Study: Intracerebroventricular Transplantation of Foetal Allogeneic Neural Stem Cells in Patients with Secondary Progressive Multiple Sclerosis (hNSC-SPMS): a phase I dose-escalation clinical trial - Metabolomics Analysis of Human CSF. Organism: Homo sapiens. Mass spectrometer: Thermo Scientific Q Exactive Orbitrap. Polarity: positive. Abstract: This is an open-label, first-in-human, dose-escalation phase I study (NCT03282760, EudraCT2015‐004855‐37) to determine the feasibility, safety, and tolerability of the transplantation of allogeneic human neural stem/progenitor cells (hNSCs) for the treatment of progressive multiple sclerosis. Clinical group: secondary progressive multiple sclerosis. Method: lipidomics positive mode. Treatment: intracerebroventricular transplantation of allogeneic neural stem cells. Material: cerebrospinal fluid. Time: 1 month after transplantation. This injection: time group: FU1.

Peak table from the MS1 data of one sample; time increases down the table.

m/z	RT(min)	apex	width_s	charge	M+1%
880.8319	3.74	2.7e4	8	-	-
174.1126	3.74	1.4e4	20	-	-
379.2018	3.74	1.4e4	12	-	-
387.1804	3.76	2.2e4	74	-	-
288.2533	3.76	1.8e4	40	-	-
310.3105	3.78	9.2e4	103	-	-
401.2323	3.78	3.4e4	82	-	-
777.2329	3.78	1.7e4	23	-	-
671.2430	3.78	1.5e4	29	-	-
378.2180	3.81	7.4e4	81	-	-
972.8988	3.81	6.9e4	16	1	84
1116.9963	3.81	2.3e4	12	1	104
768.4109	3.81	2.3e4	61	-	-
937.8612	3.83	9.5e4	18	1	76
202.9694	3.83	5.7e4	99	-	-
321.3154	3.83	5.5e4	86	-	-
468.2652	3.83	2.9e4	77	-	-
188.1282	3.83	1.8e4	21	-	-
493.4083	3.83	1.5e4	16	-	-
227.0833	3.85	2.5e4	74	-	-
457.1991	3.85	2.0e4	30	-	-
144.1384	3.85	1.8e4	31	-	-
256.0460	3.85	1.5e4	10	-	-
478.2809	3.87	7.0e4	82	-	-
462.2938	3.87	4.0e4	86	-	-
604.3271	3.87	1.5e4	8	-	-
433.3315	3.87	1.4e4	21	-	-
448.2695	3.89	1.1e5	82	-	-
490.3164	3.89	3.6e4	93	-	-
297.2902	3.89	1.9e4	25	-	-
136.0838	3.89	1.5e4	22	-	-
633.1911	3.89	1.2e4	9	-	-
340.3577	3.91	1.9e4	47	-	-
528.3226	3.94	1.9e4	38	-	-
454.2361	3.94	1.8e4	60	-	-
432.2371	3.96	1.5e4	17	-	-
412.1885	3.98	5.5e4	59	-	-
374.2326	3.98	1.6e4	29	-	-
575.3200	4.00	2.9e4	79	-	-
174.1490	4.00	2.4e4	44	-	-
344.3524	4.00	2.0e4	30	-	-
401.1590	4.00	1.9e4	10	-	-
225.2090	4.00	1.6e4	8	-	-
479.2847	4.00	1.6e4	23	-	-
1285.1839	4.00	1.5e4	10	1	111
245.0564	4.00	1.3e4	12	-	-
431.2431	4.02	1.3e5	87	-	-
396.2287	4.02	9.3e4	89	-	-
299.1642	4.02	6.6e4	87	-	-
316.3211	4.02	4.3e4	48	-	-
202.1802	4.02	2.9e4	47	-	-
311.3138	4.02	2.2e4	57	-	-
498.2488	4.02	1.7e4	34	-	-
237.0409	4.02	1.6e4	18	-	-
322.3187	4.02	1.6e4	21	-	-
703.4059	4.02	1.5e4	16	-	-
200.1283	4.02	1.3e4	21	-	-
241.1733	4.04	2.1e4	66	-	-
437.2271	4.04	1.4e4	9	-	-
207.1494	4.04	1.2e4	10	-	-
752.4007	4.07	1.4e4	14	-	-
135.0837	4.07	1.3e4	12	-	-
449.2734	4.11	3.0e4	77	-	-
432.2468	4.11	2.7e4	70	-	-
414.1853	4.11	1.9e4	33	-	-
240.2323	4.11	1.4e4	23	-	-
486.2759	4.13	5.9e4	79	-	-
679.3672	4.13	1.8e4	30	-	-
372.3196	4.13	1.5e4	10	-	-
794.4467	4.15	2.0e4	30	-	-
401.1960	4.15	2.0e4	39	-	-
546.4000	4.15	1.7e4	20	-	-
220.1696	4.17	2.0e4	38	-	-
661.6169	4.17	1.6e4	17	-	-
329.1746	4.17	1.5e4	26	-	-
205.0038	4.20	4.1e4	77	-	-
450.2489	4.20	3.0e4	78	-	-
261.1299	4.20	1.9e4	39	-	-
424.3636	4.22	2.0e4	64	-	-
202.0674	4.22	1.5e4	21	-	-
257.2668	4.24	2.1e5	83	1	10
135.0805	4.24	1.3e5	90	-	-
394.1798	4.24	5.1e4	87	-	-
538.3167	4.24	2.9e4	72	-	-
160.0456	4.24	2.6e4	51	-	-
525.1891	4.24	2.6e4	66	-	-
396.1751	4.24	1.9e4	38	-	-
503.1077	4.24	1.7e4	22	-	-
647.4588	4.24	1.7e4	8	-	-
223.1212	4.24	1.6e4	8	-	-
286.3016	4.24	1.6e4	34	-	-
485.2730	4.26	2.9e5	83	-	-
378.1995	4.26	9.3e4	89	-	-
438.2758	4.26	5.5e4	78	-	-
173.0962	4.26	4.8e4	86	-	-
437.1387	4.26	3.7e4	52	-	-
170.1733	4.26	3.3e4	91	-	-
467.2434	4.26	3.0e4	74	-	-
436.1448	4.26	2.9e4	49	-	-
342.1782	4.26	2.3e4	64	-	-
762.4570	4.26	2.1e4	57	-	-
176.0232	4.26	2.0e4	8	-	-
131.1626	4.26	1.6e4	38	-	-
226.1438	4.26	1.6e4	18	-	-
526.2815	4.28	3.0e4	78	-	-
201.0720	4.28	2.3e4	64	-	-
220.1395	4.28	2.1e4	36	-	-
343.2954	4.28	1.9e4	46	-	-
220.1031	4.30	4.8e4	64	-	-
262.1501	4.33	2.4e5	49	-	-
479.2850	4.33	2.1e4	22	-	-
222.1239	4.33	1.7e4	21	-	-
210.1206	4.35	2.4e5	89	-	-
461.2899	4.35	1.4e5	90	-	-
420.2463	4.35	1.1e5	85	-	-
167.1544	4.35	8.7e4	157	-	-
278.1277	4.35	4.6e4	44	-	-
430.2590	4.35	4.2e4	100	-	-
413.2323	4.35	3.9e4	90	-	-
161.0961	4.35	3.5e4	96	-	-
342.3369	4.35	2.5e4	68	-	-
136.9402	4.35	2.5e4	78	-	-
351.0015	4.35	2.3e4	39	-	-
221.0985	4.35	1.9e4	27	-	-
221.0873	4.35	1.7e4	18	-	-
251.1279	4.37	1.0e5	87	-	-
527.3200	4.37	8.4e4	82	-	-
226.1802	4.37	5.0e4	104	-	-
345.0995	4.37	4.1e4	40	-	-
238.1055	4.37	2.2e4	46	-	-
442.1785	4.37	1.9e4	26	-	-
184.1891	4.39	8.1e4	89	-	-
243.1190	4.39	4.6e4	60	-	-
501.2334	4.39	3.9e4	48	-	-
202.0925	4.41	3.0e5	52	-	-
228.0197	4.41	5.8e4	77	-	-
204.0902	4.41	5.1e4	51	-	-
237.0409	4.41	2.2e4	36	-	-
220.1697	4.41	2.1e4	22	-	-
221.1347	4.41	1.6e4	10	-	-
203.0627	4.41	1.6e4	25	-	-
252.1674	4.43	5.4e4	87	-	-
212.0374	4.43	3.3e4	49	-	-
570.4578	4.43	2.4e4	72	-	-
452.3949	4.43	2.0e4	25	-	-
302.3054	4.43	2.0e4	77	-	-
167.1180	4.43	2.0e4	49	-	-
301.0448	4.43	1.9e4	16	-	-
498.2486	4.43	1.7e4	21	-	-
227.0399	4.43	1.7e4	9	-	-
223.1213	4.43	1.6e4	16	-	-
198.2047	4.46	1.2e5	94	-	-
274.2741	4.46	6.9e4	111	-	-
156.1578	4.46	3.5e4	90	-	-
502.2357	4.46	3.3e4	89	-	-
221.1599	4.46	2.3e4	20	-	-
710.9615	4.46	2.2e4	22	-	-
284.1858	4.46	2.1e4	68	-	-
517.2110	4.46	2.0e4	36	-	-
245.1859	4.46	2.0e4	64	-	-
231.0685	4.46	1.8e4	14	-	-
252.1311	4.46	1.7e4	12	-	-
432.2374	4.46	1.5e4	9	-	-
479.3200	4.48	2.0e5	90	-	-
264.1476	4.48	4.8e4	52	-	-
504.2080	4.48	4.3e4	53	-	-
720.4102	4.48	4.2e4	73	1	49
193.0066	4.48	4.2e4	63	-	-
421.2501	4.48	2.3e4	57	-	-
351.0016	4.48	2.2e4	17	-	-
288.0660	4.48	2.1e4	59	-	-
794.4466	4.48	2.0e4	26	-	-
184.1698	4.50	4.8e4	86	-	-
477.1891	4.50	3.9e4	64	-	-
702.3997	4.50	3.4e4	79	-	-
493.2587	4.50	3.0e4	79	-	-
348.0990	4.50	1.7e4	13	-	-
556.4422	4.50	1.5e4	18	-	-
169.1700	4.52	2.8e5	93	-	-
263.1521	4.52	4.2e4	44	-	-
444.1506	4.52	2.6e4	49	-	-
460.1281	4.52	2.6e4	44	-	-
528.3227	4.52	2.0e4	13	-	-
496.4209	4.52	2.0e4	81	-	-
288.2534	4.52	2.0e4	23	-	-
155.1544	4.54	3.1e5	93	-	-
247.0507	4.54	2.5e5	74	-	-
436.2337	4.54	1.7e5	83	-	-
462.1610	4.54	8.9e4	53	-	-
441.1757	4.54	5.1e4	48	-	-
552.2087	4.54	2.2e4	53	-	-
419.2070	4.54	2.0e4	61	-	-
265.1244	4.54	1.8e4	43	-	-
614.4837	4.54	1.7e4	29	-	-
679.0139	4.54	1.7e4	12	-	-
359.1858	4.54	1.7e4	10	-	-
184.0568	4.54	1.6e4	9	-	-
251.1642	4.57	3.0e5	93	-	-
141.1387	4.57	1.1e5	93	-	-
574.3166	4.57	6.9e4	81	-	-
271.0507	4.57	6.0e4	68	-	-
419.2265	4.57	4.8e4	83	-	-
420.2648	4.57	3.4e4	78	-	-
248.0506	4.57	2.6e4	57	-	-
170.1652	4.57	2.4e4	82	-	-
280.1512	4.57	1.7e4	21	-	-
642.3426	4.59	7.0e4	83	1	47
204.0199	4.59	4.7e4	74	-	-
170.1541	4.59	4.6e4	91	-	-
200.1646	4.59	3.5e4	103	-	-
265.1435	4.59	2.9e4	112	-	-
210.1489	4.59	2.1e4	81	-	-
417.1307	4.59	1.9e4	40	-	-
540.4474	4.59	1.6e4	17	-	-
248.0596	4.59	1.5e4	17	-	-
660.3530	4.61	6.7e4	76	1	47
225.1962	4.61	6.2e4	102	-	-
360.2078	4.61	6.2e4	95	-	-
188.1283	4.61	1.7e4	23	-	-
432.2376	4.61	1.6e4	8	-	-
503.1078	4.61	1.5e4	12	-	-
257.1683	4.63	3.5e4	125	-	-
383.2218	4.63	2.8e4	72	-	-
248.0348	4.63	2.7e4	74	-	-
470.0904	4.63	2.4e4	68	-	-
479.1858	4.63	2.0e4	47	-	-
156.1384	4.63	1.9e4	70	-	-
399.3467	4.63	1.6e4	7	-	-
526.3166	4.65	2.3e5	87	-	-
268.9985	4.65	2.0e5	112	-	-
418.2225	4.65	1.9e5	87	-	-
130.1592	4.65	1.5e5	99	-	-
480.3230	4.65	3.8e4	89	-	-
520.1855	4.65	2.3e4	52	-	-
379.1305	4.65	2.0e4	59	-	-
457.1994	4.65	2.0e4	22	-	-
290.0816	4.67	1.1e5	66	-	-
341.1749	4.67	8.1e4	89	-	-
437.2373	4.67	4.4e4	76	-	-
463.1628	4.67	3.3e4	51	-	-
397.1418	4.67	3.0e4	73	-	-
218.0103	4.67	2.8e4	78	-	-
512.4159	4.67	2.1e4	72	-	-
300.1675	4.70	1.4e4	8	-	-
435.1423	4.72	8.8e4	56	-	-
209.2013	4.72	5.4e4	144	-	-
459.1865	4.74	1.2e5	49	1	40
478.1386	4.74	6.2e4	40	-	-
473.2651	4.74	6.2e4	38	-	-
678.3637	4.74	5.4e4	85	-	-
290.2690	4.74	4.3e4	124	-	-
451.1197	4.74	4.1e4	36	-	-
434.1133	4.74	2.3e4	35	-	-
343.2956	4.74	2.2e4	5	-	-
218.1067	4.76	2.1e5	7	-	-
237.1376	4.76	1.5e5	8	-	-
218.0701	4.76	1.5e5	39	-	-
235.1220	4.76	1.4e5	7	-	-
175.0644	4.76	1.2e5	7	-	-
277.1690	4.76	1.1e5	7	-	-
279.1846	4.76	1.1e5	7	-	-
146.1541	4.76	1.1e5	64	-	-
475.1645	4.76	8.0e4	30	-	-
237.1012	4.76	6.5e4	10	-	-
319.0555	4.76	6.4e4	5	-	-
241.1228	4.76	6.2e4	7	-	-
256.1844	4.76	5.9e4	35	-	-
496.3405	4.76	5.3e4	7	-	-
303.0780	4.76	5.1e4	5	-	-
236.0728	4.76	5.0e4	5	-	-
230.2480	4.76	4.7e4	138	-	-
266.1449	4.76	4.4e4	38	-	-
282.1227	4.76	4.3e4	5	-	-
519.3435	4.76	2.7e4	42	-	-
216.9814	4.76	2.7e4	35	-	-
368.4254	4.76	2.6e4	6	-	-
361.1024	4.78	3.0e5	5	-	-
181.0286	4.78	2.5e5	5	-	-
140.9859	4.78	2.2e5	8	-	-
177.0437	4.78	1.8e5	7	-	-
241.0862	4.78	1.8e5	7	-	-
260.1536	4.78	1.7e5	7	-	-
221.1235	4.78	1.5e5	44	-	-
225.1086	4.78	1.4e5	6	-	-
165.0512	4.78	1.3e5	6	-	-
140.0020	4.78	1.3e5	7	-	-
185.0829	4.78	1.3e5	5	-	-
217.1115	4.78	1.2e5	7	-	-
159.0329	4.78	1.2e5	7	-	-
342.0715	4.78	1.1e5	4	-	-
216.0533	4.78	1.1e5	6	-	-
158.0491	4.78	1.1e5	7	-	-
301.0448	4.78	1.1e5	4	-	-
160.0169	4.78	1.1e5	8	-	-
379.0752	4.78	1.0e5	5	-	-
180.0455	4.78	1.0e5	6	-	-
161.0661	4.78	1.0e5	7	-	-
177.0800	4.78	9.6e4	7	-	-
158.9726	4.78	9.5e4	6	-	-
319.0177	4.78	9.4e4	5	-	-
360.0441	4.78	9.3e4	5	-	-
261.1552	4.78	8.8e4	7	-	-
249.2538	4.78	8.5e4	23	-	-
201.0974	4.78	8.4e4	7	-	-
361.0417	4.78	8.0e4	5	-	-
143.0552	4.78	7.9e4	7	-	-
260.0810	4.78	7.7e4	7	-	-
279.1120	4.78	7.6e4	7	-	-
216.0911	4.78	7.5e4	7	-	-
326.0938	4.78	7.3e4	5	-	-
176.9833	4.78	7.2e4	8	-	-
179.0479	4.78	7.1e4	8	-	-
235.2382	4.78	7.0e4	8	-	-
237.0636	4.78	6.9e4	5	-	-
238.0613	4.78	6.9e4	7	-	-
247.1140	4.78	6.8e4	35	-	-
381.0708	4.78	6.3e4	4	-	-
258.1382	4.78	6.2e4	5	-	-
380.0729	4.78	5.8e4	7	-	-
217.0119	4.78	5.3e4	39	-	-
216.0170	4.78	5.2e4	5	-	-
217.0751	4.78	5.2e4	5	-	-
172.9759	4.78	4.8e4	8	-	-
202.1291	4.78	4.1e4	7	-	-
201.1085	4.78	3.8e4	7	-	-
236.0427	4.78	3.3e4	40	-	-
284.3314	4.78	2.7e4	6	-	-
228.0829	4.78	2.7e4	5	-	-
223.1212	4.78	2.5e4	5	-	-
178.0501	4.80	2.8e5	6	-	-
197.0223	4.80	2.4e5	6	-	-
158.0113	4.80	2.2e5	6	-	-
161.0145	4.80	2.0e5	6	-	-
182.0224	4.80	1.9e5	5	-	-
140.9959	4.80	1.8e5	6	-	-
155.9956	4.80	1.6e5	6	-	-
157.9748	4.80	1.4e5	6	-	-
175.0015	4.80	1.4e5	5	-	-
175.9855	4.80	1.2e5	6	-	-
241.0363	4.80	9.7e4	5	-	-
160.0067	4.80	9.0e4	6	-	-
216.0281	4.80	7.6e4	8	-	-
143.9811	4.80	6.4e4	5	-	-
142.9914	4.80	6.4e4	5	-	-
176.9969	4.80	5.6e4	4	-	-
257.9330	4.80	5.6e4	5	-	-
261.1810	4.80	5.5e4	6	-	-
159.9702	4.80	5.4e4	6	-	-
202.2280	4.80	5.1e4	5	-	-
204.9941	4.80	5.0e4	6	-	-
157.9911	4.80	5.0e4	5	-	-
177.9810	4.80	4.7e4	5	-	-
185.0077	4.80	3.7e4	5	-	-
247.1668	4.83	1.4e5	10	-	-
240.0280	4.83	7.0e4	6	-	-
239.9779	4.83	4.9e4	5	-	-
146.1653	4.83	4.5e4	5	-	-
280.9545	4.85	5.5e4	7	-	-
154.1205	4.85	3.6e4	12	-	-
362.9575	4.85	2.8e4	7	-	-
282.9498	4.85	2.4e4	5	-	-
233.1494	4.85	2.1e4	7	-	-
164.9206	4.87	6.9e4	9	-	-
277.1759	4.89	1.8e5	9	-	-
490.1471	4.89	1.7e4	7	-	-
